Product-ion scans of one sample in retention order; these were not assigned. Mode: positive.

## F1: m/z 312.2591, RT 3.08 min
117.0996: 94; 145.0404: 874; 175.0659: 64; 177.0537: 999; 177.9526: 105; 188.0104: 735; 219.0218: 119; 292.1368: 64
293.2003: 93; 294.1537: 52

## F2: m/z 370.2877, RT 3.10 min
226.0585: 259; 236.0070: 489; 271.9580: 88; 307.1011: 999; 308.1008: 174; 334.1191: 133; 346.3833: 91; 351.1588: 424
352.1217: 224; 353.1077: 225

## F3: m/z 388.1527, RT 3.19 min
226.0589: 999; 227.0784: 125; 369.0580: 32; 370.0980: 209; 371.0998: 81

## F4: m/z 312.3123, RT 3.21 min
145.0618: 490; 177.0383: 732; 219.0097: 999; 233.1114: 210; 275.0438: 173; 276.8922: 244; 293.0641: 678; 294.0632: 249
295.0605: 285; 301.7668: 230

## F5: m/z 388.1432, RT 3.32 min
226.0513: 999; 227.0271: 161; 370.0799: 282; 371.1468: 91

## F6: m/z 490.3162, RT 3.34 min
216.0427: 169; 292.1204: 76; 310.1586: 103; 388.1123: 879; 389.0976: 171; 436.1771: 78; 454.1424: 342; 455.1407: 85
472.1512: 999; 473.1611: 289

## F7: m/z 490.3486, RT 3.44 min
216.0249: 189; 228.1063: 72; 292.1159: 78; 310.1168: 107; 388.0908: 999; 389.0992: 266; 436.1373: 113; 454.1561: 249
472.1449: 431; 473.1762: 93

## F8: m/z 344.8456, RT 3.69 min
169.0546: 153; 213.0286: 44; 240.9844: 45; 269.0412: 70; 307.1227: 34; 313.0752: 999; 314.0723: 127; 325.0639: 190
326.1111: 47; 327.1375: 101

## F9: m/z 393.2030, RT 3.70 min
216.0468: 457; 300.0905: 999; 301.0838: 153; 343.1395: 91; 361.0478: 291; 373.0764: 83; 374.1554: 356; 375.1317: 399
376.1148: 139; 385.7758: 97

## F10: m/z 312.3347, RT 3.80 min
117.0978: 63; 145.0759: 684; 146.0744: 45; 177.0100: 999; 178.0001: 92; 188.0169: 639; 188.9775: 61

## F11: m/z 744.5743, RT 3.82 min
486.0851: 478; 528.0236: 132; 529.0837: 999; 530.1407: 502; 531.1755: 360; 561.2322: 125; 610.6306: 175; 680.0248: 150
681.1071: 933; 682.1029: 558

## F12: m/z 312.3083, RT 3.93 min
145.0131: 558; 174.9776: 70; 177.0311: 999; 188.0400: 796; 189.0545: 76; 227.1335: 103; 279.0078: 116; 293.1197: 408
293.9337: 127; 294.9700: 149

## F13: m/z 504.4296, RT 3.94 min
310.1662: 38; 454.1249: 63; 468.1742: 146; 469.2061: 36; 472.1830: 37; 486.1634: 999; 487.1305: 268; 488.1217: 68
489.2432: 77

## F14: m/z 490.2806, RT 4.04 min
216.0438: 272; 228.0856: 121; 280.1295: 312; 292.1163: 460; 310.1384: 273; 388.1094: 999; 389.1293: 210; 436.1522: 169
454.1375: 211; 472.1330: 533

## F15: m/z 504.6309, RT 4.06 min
454.1405: 46; 468.1946: 133; 469.1989: 43; 486.1635: 999; 487.1548: 297; 488.2076: 33; 489.2388: 123

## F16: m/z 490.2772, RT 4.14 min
216.0219: 264; 228.0535: 93; 280.0947: 190; 292.0973: 411; 310.1043: 195; 378.0966: 156; 388.1325: 999; 389.1280: 191
454.2100: 179; 472.1505: 294

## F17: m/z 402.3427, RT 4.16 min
226.0919: 999; 227.0511: 102; 370.0701: 322; 370.9814: 40

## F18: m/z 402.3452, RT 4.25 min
226.0813: 999; 227.0773: 171; 370.0949: 392; 371.1063: 79; 384.0854: 31

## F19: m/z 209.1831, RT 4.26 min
130.9720: 334; 135.0837: 208; 148.9637: 196; 163.0830: 417; 167.2087: 202; 178.9594: 250; 189.0812: 999; 190.0709: 177
190.9773: 584

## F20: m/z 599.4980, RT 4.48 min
269.1993: 627; 405.4281: 539; 537.1759: 864; 556.1837: 741; 563.0307: 974; 564.0797: 661; 566.8967: 535; 568.5052: 999
569.0842: 554; 580.2099: 578

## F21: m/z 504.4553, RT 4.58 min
216.0387: 269; 228.0394: 100; 280.1391: 93; 292.1088: 192; 310.1342: 196; 402.1327: 999; 403.1467: 228; 436.1061: 113
454.1344: 66; 486.1114: 107

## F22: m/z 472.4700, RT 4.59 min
216.0453: 205; 292.1175: 377; 310.1093: 316; 360.0951: 366; 370.0978: 603; 372.1465: 266; 436.1468: 400; 454.1352: 999
455.1751: 207; 456.1569: 269

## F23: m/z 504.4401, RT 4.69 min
216.0379: 265; 228.0875: 203; 280.0699: 239; 292.1294: 622; 310.1068: 359; 402.1283: 999; 403.1257: 228; 454.1395: 111
472.1415: 137; 486.1843: 161

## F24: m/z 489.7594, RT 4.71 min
204.0260: 670; 310.1595: 384; 312.0887: 937; 313.1556: 410; 314.1420: 441; 388.1309: 999; 456.1524: 813; 470.1811: 775
471.1873: 399; 472.1479: 721

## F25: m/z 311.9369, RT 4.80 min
117.1058: 177; 145.0615: 873; 162.0470: 164; 177.0388: 999; 188.0595: 345; 218.0182: 193; 250.1107: 179; 268.0857: 369
292.1024: 404; 293.0829: 221

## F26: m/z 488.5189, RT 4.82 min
294.1453: 208; 312.1435: 726; 344.0838: 194; 376.1018: 346; 438.2116: 193; 456.1747: 999; 457.1396: 197; 469.1819: 190
470.1601: 238; 472.1221: 183

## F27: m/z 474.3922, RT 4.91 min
188.0721: 111; 200.1040: 106; 282.1413: 210; 294.1355: 999; 295.1121: 271; 312.1258: 347; 416.1055: 120; 438.1552: 236
444.1754: 411; 456.1257: 406

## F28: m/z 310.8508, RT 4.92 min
228.0910: 43; 238.0224: 41; 250.1333: 295; 251.1354: 41; 264.0780: 64; 266.0865: 85; 268.1173: 752; 269.0901: 94
292.0927: 999; 293.1027: 195

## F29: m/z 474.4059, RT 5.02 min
200.0353: 99; 282.1322: 130; 294.1640: 999; 295.1429: 197; 312.1431: 274; 416.2008: 100; 438.1588: 187; 444.1938: 334
445.1740: 106; 456.1736: 330

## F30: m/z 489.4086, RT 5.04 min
215.0835: 128; 216.0410: 295; 238.0681: 194; 310.1366: 999; 311.1165: 261; 328.1079: 205; 359.0927: 680; 377.0491: 218
471.1955: 583; 472.1516: 160

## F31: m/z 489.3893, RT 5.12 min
215.0619: 125; 216.0344: 266; 238.0549: 230; 310.1189: 999; 311.1322: 233; 328.1176: 194; 359.1054: 533; 377.1076: 276
471.1696: 563; 472.1454: 147

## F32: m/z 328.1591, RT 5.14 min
216.0504: 394; 226.1083: 86; 228.0867: 94; 266.0909: 232; 282.0824: 53; 292.1088: 102; 308.1004: 999; 309.1116: 240
310.0720: 305; 311.1018: 50

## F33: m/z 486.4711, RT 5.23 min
292.1056: 999; 293.0974: 367; 310.1633: 789; 312.1306: 554; 376.1371: 259; 436.1542: 895; 437.1614: 262; 454.1513: 525
468.1615: 977; 469.1740: 489

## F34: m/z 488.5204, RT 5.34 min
200.0709: 128; 282.1417: 254; 294.1205: 999; 295.1226: 218; 312.1512: 503; 426.1991: 104; 438.1568: 282; 456.1919: 342
458.1794: 366; 470.1630: 155

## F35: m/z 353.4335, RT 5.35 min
186.2058: 45; 294.2224: 77; 307.1662: 33; 309.1620: 35; 317.2114: 73; 335.1868: 999; 336.1954: 108; 343.9281: 41
344.1198: 35

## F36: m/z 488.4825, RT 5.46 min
282.1212: 233; 294.1341: 999; 295.1559: 212; 312.1479: 428; 377.1250: 275; 420.1698: 192; 426.1475: 175; 438.1635: 257
456.1571: 320; 458.2336: 196

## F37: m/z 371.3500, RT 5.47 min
200.0585: 50; 215.9552: 50; 259.0884: 999; 260.0923: 78; 282.1658: 60; 310.0744: 222; 311.0758: 39; 354.2275: 67

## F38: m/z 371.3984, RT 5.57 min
113.0883: 91; 200.0678: 52; 216.0760: 97; 238.1374: 53; 259.0883: 999; 310.0753: 275; 327.1841: 49; 352.1353: 191
353.1365: 75; 354.2499: 117

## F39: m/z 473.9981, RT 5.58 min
200.0980: 142; 282.1598: 246; 294.1047: 999; 295.1064: 212; 312.1337: 641; 313.1585: 129; 426.1702: 137; 454.1463: 269
455.1229: 166; 456.1532: 304

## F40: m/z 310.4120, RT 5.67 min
188.0472: 58; 200.0370: 153; 214.0660: 465; 215.0780: 57; 238.0143: 42; 242.0484: 147; 268.0681: 50; 282.1230: 152
292.1031: 999; 293.0849: 197

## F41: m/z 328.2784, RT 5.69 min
216.0243: 953; 217.0389: 131; 280.1100: 43; 292.0712: 184; 293.0786: 35; 310.1019: 999; 311.0934: 266

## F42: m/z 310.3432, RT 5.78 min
200.0435: 86; 214.0572: 117; 242.0738: 34; 268.0704: 34; 282.1117: 34; 292.0941: 999; 293.1243: 155

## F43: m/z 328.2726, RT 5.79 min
216.0448: 790; 217.0659: 68; 226.0766: 110; 280.1253: 269; 281.0842: 88; 282.1082: 88; 292.0724: 227; 308.1337: 999
309.0950: 312; 310.0820: 411

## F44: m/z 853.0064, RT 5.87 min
398.3498: 210; 399.3291: 54; 706.4321: 999; 707.4217: 419; 708.4402: 99

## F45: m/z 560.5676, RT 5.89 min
366.2521: 50; 367.2877: 95; 380.2955: 188; 381.3270: 56; 398.3352: 999; 399.3234: 154; 447.2955: 39; 448.9884: 51
531.1186: 43; 541.1204: 100

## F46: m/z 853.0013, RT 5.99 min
380.3035: 42; 398.3381: 261; 399.3325: 62; 560.3475: 33; 706.4224: 999; 707.3789: 536; 708.3951: 102

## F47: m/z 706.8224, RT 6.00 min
366.3295: 35; 380.3839: 57; 398.3313: 584; 399.2940: 109; 560.3307: 999; 561.3134: 385; 562.3937: 50

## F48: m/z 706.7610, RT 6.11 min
380.2917: 293; 398.3179: 495; 399.3096: 159; 560.3507: 999; 561.3279: 310; 562.3794: 111; 687.1813: 258; 688.2795: 209
689.0527: 137; 690.0978: 113

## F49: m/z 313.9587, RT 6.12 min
111.0741: 101; 200.0158: 502; 204.0138: 999; 204.9950: 59; 240.0461: 79; 242.1034: 54; 272.1269: 207; 294.1100: 993
295.1854: 144; 296.0805: 184

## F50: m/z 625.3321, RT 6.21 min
364.1056: 76; 460.2073: 137; 461.1246: 34; 462.1589: 228; 463.1922: 46; 488.1440: 999; 489.1371: 315

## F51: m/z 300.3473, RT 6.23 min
188.0487: 999; 255.2010: 137; 257.0731: 145; 277.1570: 134; 278.0843: 249; 281.0173: 458; 282.1431: 535; 283.0405: 323
284.8552: 246; 291.1227: 139

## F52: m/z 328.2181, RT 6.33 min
222.0746: 267; 223.0573: 32; 282.0888: 46; 292.1407: 60; 308.1284: 72; 310.1084: 999; 311.1236: 205

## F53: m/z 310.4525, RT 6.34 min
188.0794: 54; 200.0513: 211; 201.0201: 37; 238.1163: 56; 250.1207: 37; 268.1496: 245; 269.0676: 36; 292.0892: 999
293.0655: 185

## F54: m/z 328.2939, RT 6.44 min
222.0979: 286; 223.1571: 40; 226.0855: 204; 227.0890: 30; 282.1583: 76; 283.1225: 36; 292.1294: 350; 293.0956: 77
310.0999: 999; 311.0905: 185

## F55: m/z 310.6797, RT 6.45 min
200.0383: 186; 214.0639: 84; 268.1293: 61; 280.1196: 71; 282.1317: 62; 292.1292: 999; 293.1459: 204; 294.1478: 151

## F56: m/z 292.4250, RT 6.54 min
145.1138: 61; 146.0531: 52; 158.0261: 69; 200.0355: 100; 237.0851: 58; 259.0600: 217; 260.1790: 63; 273.0301: 72
274.0584: 999; 275.1117: 191

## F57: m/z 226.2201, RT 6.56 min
109.0842: 115; 133.1158: 442; 147.1778: 111; 163.0217: 560; 169.1820: 282; 190.1156: 188; 203.1461: 199; 206.9897: 192
208.1647: 999; 223.9594: 436

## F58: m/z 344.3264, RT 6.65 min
113.1016: 631; 114.0963: 32; 232.0236: 999; 233.0501: 97; 254.0370: 66; 326.1346: 167; 327.0680: 35

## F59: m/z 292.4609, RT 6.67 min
146.0200: 84; 165.1156: 90; 200.0553: 999; 201.0004: 211; 221.0688: 114; 258.9978: 276; 273.2326: 566; 274.0641: 623
275.1612: 357; 283.2092: 80

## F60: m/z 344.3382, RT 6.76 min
113.1287: 593; 114.1528: 85; 214.0612: 31; 232.0186: 999; 232.9963: 113; 254.0558: 102; 324.0790: 102; 325.1308: 86
326.1109: 232; 327.1971: 58

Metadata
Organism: Fungi
Acquired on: amaZon X
Preparation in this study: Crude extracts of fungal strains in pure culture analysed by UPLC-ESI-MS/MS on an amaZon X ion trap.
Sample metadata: method: UPLC-ESI-MS/MS, amaZon X; setting: root endosphere isolate; material: crude extract of pure fungal culture
Data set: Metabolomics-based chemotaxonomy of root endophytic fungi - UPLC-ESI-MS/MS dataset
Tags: Endophytes, Fungi
Repository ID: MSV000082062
